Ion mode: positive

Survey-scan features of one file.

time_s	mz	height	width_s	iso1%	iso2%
107	328.173	5.3e3	3	42	-
107	185.023	6.5e3	19	-	-
109	315.192	5.7e3	3	-	-
109	439.178	5.4e3	3	24	-
109	315.501	4.6e3	1	-	-
109	412.255	1.6e4	3	24	-
109	285.667	1.2e4	3	-	-
109	304.638	5.8e3	3	35	-
109	570.321	5.5e3	3	-	-
109	417.203	1.2e4	2	43	-
109	206.631	4.2e3	3	31	-
110	246.206	6.1e3	3	-	-
110	192.064	6.7e3	3	-	-
110	218.974	4.8e3	13	-	-
110	255.945	8.2e3	9	-	-
110	257.979	6.1e3	3	-	-
110	272.933	4.8e3	12	-	-
110	231.904	4.6e3	2	-	-
111	401.738	1.2e4	2	45	-
111	268.160	1.0e4	2	-	-
111	167.012	8.8e3	52	-	-
111	323.181	5.7e3	3	-	-
111	345.200	5.5e3	2	-	-
111	434.190	4.5e3	2	-	-
111	399.186	5.5e3	3	-	-
111	165.044	5.3e3	4	-	-
111	459.291	4.5e3	3	29	-
111	351.163	4.4e3	1	-	-
112	349.714	1.0e4	3	35	-
112	399.191	5.2e3	3	-	-
112	583.282	4.2e3	2	-	-
112	358.209	2.6e4	1	50	-
112	346.032	1.1e4	2	-	-
112	536.808	6.1e3	3	61	-
112	293.113	4.4e3	2	-	-
112	370.861	4.3e3	2	-	-
112	347.957	4.2e3	2	-	-
112	297.502	4.2e3	2	-	-
112	112.050	1.1e4	3	-	-
112	355.038	9.9e3	2	-	-
